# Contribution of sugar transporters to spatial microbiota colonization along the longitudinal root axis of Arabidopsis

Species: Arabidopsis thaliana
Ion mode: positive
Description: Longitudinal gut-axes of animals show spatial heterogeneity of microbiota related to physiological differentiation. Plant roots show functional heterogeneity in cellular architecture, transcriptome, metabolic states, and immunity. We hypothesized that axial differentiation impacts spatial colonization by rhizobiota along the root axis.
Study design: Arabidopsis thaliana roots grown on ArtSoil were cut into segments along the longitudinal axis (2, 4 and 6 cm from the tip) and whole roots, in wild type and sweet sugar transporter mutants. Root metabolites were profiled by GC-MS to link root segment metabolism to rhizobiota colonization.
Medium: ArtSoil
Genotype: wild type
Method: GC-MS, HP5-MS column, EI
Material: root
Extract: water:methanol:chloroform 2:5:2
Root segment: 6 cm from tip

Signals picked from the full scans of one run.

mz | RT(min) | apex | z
243.110 | 21.24 | 2.7e3 | -
357.121 | 21.29 | 3.8e3 | 1
229.099 | 21.29 | 3.2e3 | -
259.107 | 21.29 | 2.7e3 | -
218.102 | 21.29 | 1.5e4 | -
189.070 | 21.29 | 1.4e4 | 1
129.066 | 21.29 | 1.3e4 | -
191.084 | 21.29 | 1.2e4 | -
119.044 | 21.29 | 1.1e4 | 1
129.032 | 21.29 | 9.4e3 | -
103.053 | 21.29 | 9.2e3 | -
91.051 | 21.29 | 8.8e3 | -
117.034 | 21.29 | 6.6e3 | -
159.044 | 21.29 | 5.7e3 | -
305.131 | 21.29 | 5.3e3 | -
332.148 | 21.29 | 4.6e3 | -
271.102 | 21.29 | 3.5e3 | -
320.149 | 21.29 | 3.2e3 | -
138.062 | 21.29 | 2.7e3 | -
179.064 | 21.30 | 2.0e4 | 1
361.155 | 21.30 | 1.1e4 | 1
331.145 | 21.30 | 1.0e4 | -
169.063 | 21.30 | 8.9e3 | 1
137.055 | 21.30 | 8.8e3 | -
319.146 | 21.30 | 8.1e3 | -
219.096 | 21.30 | 5.6e3 | -
233.094 | 21.30 | 5.6e3 | -
173.057 | 21.30 | 5.2e3 | 1
243.106 | 21.30 | 5.0e3 | 1
157.062 | 21.30 | 4.6e3 | -
220.090 | 21.30 | 4.2e3 | -
143.049 | 21.30 | 4.2e3 | 1
89.038 | 21.30 | 4.1e3 | 1
271.104 | 21.30 | 3.9e3 | 1
333.145 | 21.30 | 3.3e3 | 1
93.066 | 21.30 | 3.0e3 | -
203.082 | 21.30 | 3.0e3 | -
139.069 | 21.30 | 4.3e3 | -
257.097 | 21.30 | 2.8e3 | -
248.979 | 21.31 | 2.7e3 | -
327.015 | 21.32 | 5.0e3 | -
190.995 | 21.34 | 5.8e3 | -
266.994 | 21.36 | 1.6e4 | 1
324.979 | 21.36 | 9.0e3 | 1
327.016 | 21.36 | 7.4e3 | 1
460.942 | 21.36 | 4.6e3 | 1
205.046 | 21.36 | 4.1e3 | -
489.042 | 21.36 | 4.0e3 | 1
327.958 | 21.36 | 3.8e3 | -
248.982 | 21.36 | 3.3e3 | -
534.956 | 21.36 | 3.2e3 | 1
117.033 | 21.36 | 2.9e3 | -
413.043 | 21.36 | 2.8e3 | -
192.992 | 21.36 | 2.7e3 | -
299.060 | 21.36 | 2.7e3 | -
415.025 | 21.36 | 1.6e4 | 1
369.109 | 21.36 | 1.5e4 | 1
400.975 | 21.36 | 1.3e4 | 1
326.959 | 21.36 | 1.2e4 | -
265.014 | 21.36 | 8.3e3 | 1
577.105 | 21.36 | 6.3e3 | 1
191.001 | 21.36 | 6.2e3 | -
398.995 | 21.36 | 5.5e3 | -
279.062 | 21.36 | 5.4e3 | -
339.030 | 21.36 | 4.5e3 | -
474.991 | 21.36 | 4.4e3 | 1
205.090 | 21.36 | 4.0e3 | -
284.040 | 21.36 | 3.8e3 | -
578.107 | 21.36 | 3.6e3 | -
458.959 | 21.36 | 3.3e3 | -
359.051 | 21.36 | 3.2e3 | 1
577.107 | 21.36 | 7.0e3 | 1
225.038 | 21.36 | 4.4e3 | -
145.078 | 21.36 | 3.0e3 | -
129.060 | 21.38 | 4.5e3 | -
479.194 | 21.38 | 3.6e3 | 1
433.192 | 21.39 | 3.5e3 | 1
479.198 | 21.39 | 3.0e3 | 1
343.019 | 21.41 | 3.3e3 | -
254.010 | 21.42 | 3.4e3 | -
331.055 | 21.48 | 3.5e3 | -
405.068 | 21.49 | 4.1e3 | -
297.111 | 21.49 | 6.1e3 | 1
208.031 | 21.50 | 8.0e3 | -
137.055 | 21.50 | 2.1e4 | 1
77.035 | 21.50 | 2.0e4 | -
149.048 | 21.50 | 1.7e4 | -
129.032 | 21.50 | 1.6e4 | -
91.051 | 21.50 | 1.5e4 | 1
105.031 | 21.50 | 1.4e4 | 1
133.010 | 21.50 | 1.2e4 | -
331.145 | 21.50 | 9.4e3 | -
131.034 | 21.50 | 9.1e3 | -
133.042 | 21.50 | 8.6e3 | -
89.039 | 21.50 | 7.8e3 | 1
203.084 | 21.50 | 6.2e3 | -
157.062 | 21.50 | 6.1e3 | 1
173.056 | 21.50 | 4.7e3 | -
229.099 | 21.50 | 4.3e3 | -
119.043 | 21.50 | 3.8e3 | 1
